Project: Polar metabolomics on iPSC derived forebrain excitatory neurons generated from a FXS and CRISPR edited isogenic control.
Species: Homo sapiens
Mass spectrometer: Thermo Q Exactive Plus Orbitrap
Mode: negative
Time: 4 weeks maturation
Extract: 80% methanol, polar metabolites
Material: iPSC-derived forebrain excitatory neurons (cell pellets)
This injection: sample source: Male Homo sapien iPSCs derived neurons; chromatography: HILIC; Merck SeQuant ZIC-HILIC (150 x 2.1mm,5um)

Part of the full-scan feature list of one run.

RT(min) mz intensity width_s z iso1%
8.69 110.071 3.8e4 13 - -
8.69 123.901 3.8e4 22 - -
8.69 187.098 3.7e4 6 - -
8.69 208.934 3.4e4 7 - -
8.69 122.054 3.2e4 27 - -
8.70 328.059 1.0e5 12 - -
8.70 278.001 6.2e4 6 - -
8.72 208.020 9.4e4 10 - -
8.72 176.082 6.2e4 23 - -
8.72 144.027 5.4e4 12 - -
8.72 273.992 3.5e4 8 - -
8.72 488.163 1.6e5 7 1 21
8.72 556.165 6.7e4 10 1 27
8.74 231.023 6.8e4 6 - -
8.74 295.053 5.6e4 6 - -
8.74 106.980 4.0e4 9 - -
8.74 159.992 3.4e4 10 - -
8.74 497.096 3.3e4 7 - -
8.74 241.996 3.2e4 7 - -
8.74 158.126 3.1e4 6 - -
8.77 273.070 9.6e4 6 - -
8.77 337.051 8.3e4 8 - -
8.77 259.019 5.8e4 6 - -
8.77 273.058 5.5e4 7 - -
8.77 289.036 3.8e4 10 - -
8.77 337.063 1.7e5 10 - -
8.77 359.044 7.9e4 10 1 11
8.79 118.050 2.4e5 11 - -
8.79 353.028 7.7e4 9 1 8
8.79 147.042 5.9e4 13 - -
8.79 240.089 5.5e4 9 - -
8.79 381.023 5.2e4 11 - -
8.79 163.039 4.2e4 58 - -
8.79 103.039 3.4e4 9 - -
8.79 294.111 3.2e4 4 - -
8.79 259.095 3.1e4 13 - -
8.81 173.965 1.4e5 6 - -
8.81 174.112 1.4e5 6 - -
8.81 331.046 9.5e4 9 1 7
8.81 315.069 9.3e4 10 1 22
8.81 202.003 8.0e4 16 - -
8.81 215.052 6.1e4 14 - -
8.81 344.079 5.4e4 10 - -
8.81 273.966 4.5e4 9 - -
8.81 326.097 3.4e4 7 - -
8.82 365.058 1.2e5 10 1 10
8.82 387.040 4.8e4 11 1 15
8.84 174.064 2.3e5 6 - -
8.84 174.016 1.4e5 9 - -
8.84 117.020 1.2e5 12 - -
8.84 133.065 1.1e5 116 - -
8.84 223.073 6.5e4 10 - -
8.84 383.084 6.5e4 10 - -
8.84 246.100 4.8e4 4 - -
8.84 257.079 3.2e4 4 - -
8.86 411.079 7.0e4 7 1 22
8.86 393.053 6.3e4 7 1 11
8.86 176.057 6.2e4 35 - -
8.86 343.064 5.4e4 10 - -
8.86 365.045 5.0e4 9 1 19
8.86 113.043 4.3e4 11 - -
8.86 213.185 3.1e4 10 - -
8.89 146.035 2.4e5 48 - -
8.89 160.051 2.3e5 71 - -
8.89 119.024 2.1e5 71 - -
8.89 133.040 2.1e5 49 - -
8.89 213.089 1.7e5 45 - -
8.89 210.078 1.7e5 77 - -
8.89 214.073 1.7e5 54 - -
8.89 228.089 1.5e5 11 - -
8.89 211.073 1.2e5 71 - -
8.89 247.093 1.2e5 9 - -
8.89 169.051 1.2e5 36 - -
8.89 146.054 1.1e5 23 - -
8.89 89.013 1.0e5 27 - -
8.89 148.062 8.8e4 14 - -
8.89 143.035 8.8e4 10 - -
8.89 199.073 8.5e4 20 - -
8.89 158.071 8.1e4 83 - -
8.89 162.030 7.8e4 23 - -
8.89 96.992 6.7e4 14 - -
8.89 147.055 6.2e4 20 - -
8.89 232.084 6.0e4 23 - -
8.89 186.025 5.8e4 14 - -
8.89 212.057 5.6e4 68 - -
8.89 254.105 5.3e4 4 - -
8.89 215.068 4.6e4 23 - -
8.89 231.100 4.2e4 9 - -
8.89 164.057 4.0e4 7 - -
8.89 273.111 3.9e4 4 - -
8.89 235.074 3.7e4 4 - -
8.89 284.127 3.6e4 4 - -
8.89 329.112 3.6e4 9 - -
8.89 251.069 3.2e4 6 - -
8.89 240.100 3.2e4 11 - -
8.89 296.127 3.2e4 14 - -
8.89 253.217 3.1e4 4 - -
8.91 196.022 1.7e5 16 - -
8.91 200.057 1.1e5 69 - -
8.91 96.976 9.7e4 109 - -
8.91 89.042 9.5e4 23 - -
8.91 94.037 4.1e4 55 - -
8.91 265.084 3.2e4 6 - -
8.93 174.029 2.3e5 16 - -
8.93 174.052 1.2e5 13 - -
8.93 351.094 4.3e4 10 - -
8.93 187.098 3.5e4 59 - -
8.93 103.039 3.2e4 6 - -
8.96 225.089 1.4e5 7 - -
8.96 174.020 1.3e5 7 - -
8.96 117.020 1.3e5 13 - -
8.96 174.077 1.2e5 78 - -
8.96 239.105 8.7e4 9 - -
8.96 137.046 7.1e4 19 - -
8.96 165.040 6.3e4 49 - -
8.96 188.093 6.3e4 46 - -
8.96 158.054 6.2e4 38 - -
8.96 215.093 6.2e4 54 - -
8.96 181.051 6.1e4 7 - -
8.96 104.024 6.1e4 16 - -
8.96 240.089 6.1e4 3 - -
8.96 117.045 5.9e4 42 - -
8.96 132.038 5.7e4 14 - -
8.96 201.089 5.7e4 6 - -
8.96 149.054 5.4e4 22 - -
8.96 94.040 5.1e4 11 - -
8.96 172.070 4.9e4 13 - -
8.96 249.089 4.3e4 7 - -
8.96 229.073 4.0e4 8 - -
8.96 160.070 3.9e4 10 - -
8.96 197.083 3.7e4 20 - -
8.96 100.003 3.7e4 7 - -
8.96 234.099 3.6e4 4 - -
8.96 259.095 3.5e4 4 - -
8.96 227.068 3.3e4 4 - -
8.96 167.107 3.2e4 10 - -
8.98 329.060 1.8e5 9 1 12
8.98 122.984 1.8e5 19 - -
8.98 301.065 1.4e5 10 - -
8.98 162.055 3.9e4 11 - -
8.98 379.089 3.7e4 8 - -
8.98 165.074 3.5e4 16 - -
9.01 168.042 1.8e5 16 - -
9.01 95.960 1.3e5 17 - -
9.01 205.960 8.9e4 17 - -
9.03 160.060 2.4e5 13 - -
9.03 228.064 9.5e4 16 - -
9.03 151.039 4.2e4 48 - -
9.03 215.057 3.2e4 10 - -
9.05 152.011 9.5e4 16 - -
9.05 315.096 3.9e4 10 - -
9.08 132.024 1.2e5 10 - -
9.08 132.025 9.5e4 6 - -
9.08 337.079 9.2e4 12 1 16
9.08 280.036 5.0e4 14 - -
9.08 131.981 4.3e4 12 - -
9.08 520.145 3.7e4 12 1 17
9.08 94.037 3.5e4 29 - -
9.10 154.011 2.1e5 16 - -
9.10 171.006 1.8e5 12 - -
9.10 172.009 5.1e4 12 - -
9.10 217.072 4.6e4 38 - -
9.10 115.014 4.5e4 13 - -
9.10 187.987 4.4e4 12 - -
9.10 108.032 4.2e4 10 - -
9.10 245.062 4.2e4 4 - -
9.10 207.955 3.8e4 14 - -
9.10 334.126 3.6e4 14 - -
9.10 123.030 3.4e4 9 - -
9.10 181.051 3.4e4 10 - -
9.10 189.089 3.3e4 10 - -
9.10 121.059 3.2e4 6 - -
9.10 79.029 3.2e4 12 - -
9.13 194.004 5.5e4 13 - -
9.13 155.045 3.3e4 7 - -
9.13 187.073 3.2e4 9 - -
9.13 98.966 3.1e4 19 - -
9.15 152.926 3.7e4 16 - -
9.17 426.023 1.1e5 13 - -
9.17 185.154 4.5e4 68 - -
9.17 118.950 3.2e4 7 - -
9.20 95.979 1.5e5 113 - -
9.20 195.050 5.7e4 29 - -
9.20 145.061 5.1e4 16 - -
9.20 117.055 3.1e4 10 - -
9.22 294.083 2.1e5 12 - -
9.22 487.101 9.4e4 10 1 21
9.22 90.932 5.8e4 33 - -
9.22 144.066 4.6e4 51 - -
9.22 429.059 4.4e4 9 - -
9.22 158.126 4.2e4 10 - -
9.25 169.097 2.3e5 28 - -
9.25 428.027 7.2e4 12 1 12
9.25 177.041 6.6e4 72 - -
9.25 165.091 6.4e4 41 - -
9.27 73.028 1.2e5 71 - -
9.27 155.065 1.0e5 20 - -
9.27 103.039 5.9e4 25 - -
9.27 232.010 4.2e4 10 - -
9.27 203.067 4.2e4 9 - -
